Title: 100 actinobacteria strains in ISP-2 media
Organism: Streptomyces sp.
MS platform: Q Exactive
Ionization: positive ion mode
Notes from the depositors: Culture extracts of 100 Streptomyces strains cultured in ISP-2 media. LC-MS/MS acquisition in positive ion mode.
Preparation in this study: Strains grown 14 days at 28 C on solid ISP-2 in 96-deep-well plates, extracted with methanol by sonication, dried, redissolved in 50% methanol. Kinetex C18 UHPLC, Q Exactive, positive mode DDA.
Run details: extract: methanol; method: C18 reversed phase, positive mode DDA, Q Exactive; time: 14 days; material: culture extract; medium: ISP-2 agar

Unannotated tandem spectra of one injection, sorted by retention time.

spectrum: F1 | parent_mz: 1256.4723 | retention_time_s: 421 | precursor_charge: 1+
    pk 113.0597 4
    pk 283.1154 5
    pk 325.1260 5
    pk 395.1679 38
    pk 413.1776 5
    pk 435.0695 6
    pk 437.1783 3
    pk 525.2308 100
    pk 526.2346 7
    pk 565.1312 5
    pk 737.2065 14
    pk 937.3101 21
    pk 938.3118 4
    pk 1239.4460 9
//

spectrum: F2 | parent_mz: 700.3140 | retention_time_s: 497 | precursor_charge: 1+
    pk 164.0083 4
    pk 559.4694 3
    pk 659.2875 100
    pk 660.2907 22
    pk 700.3142 18
//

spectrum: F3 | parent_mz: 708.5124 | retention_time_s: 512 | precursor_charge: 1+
    pk 439.2039 4
    pk 495.2660 65
    pk 496.2694 10
    pk 551.3288 100
    pk 552.3322 20
    pk 567.4980 9
    pk 607.3915 59
    pk 608.3939 13
    pk 663.4542 18
//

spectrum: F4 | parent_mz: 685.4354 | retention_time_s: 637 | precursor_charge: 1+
    pk 123.0416 10
    pk 133.9956 5
    pk 155.1021 4
    pk 181.0834 5
    pk 209.0784 6
    pk 251.1251 4
    pk 313.1593 4
    pk 313.8349 7
    pk 313.8642 5
    pk 402.0351 4
    pk 685.4363 100
//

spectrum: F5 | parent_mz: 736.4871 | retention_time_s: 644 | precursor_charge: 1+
    pk 167.9798 12
    pk 185.9903 5
    pk 226.9521 2
    pk 287.1957 1
    pk 315.2273 2
    pk 401.2064 6
    pk 429.2378 3
    pk 466.2308 10
    pk 494.2621 3
    pk 581.5142 5
    pk 594.5578 2
    pk 595.5184 2
    pk 693.4436 4
    pk 736.4868 100
//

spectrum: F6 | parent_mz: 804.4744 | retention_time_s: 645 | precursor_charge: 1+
    pk 158.9642 3
    pk 167.9796 4
    pk 226.9516 11
    pk 466.2306 5
    pk 736.4866 100
    pk 737.4901 25
//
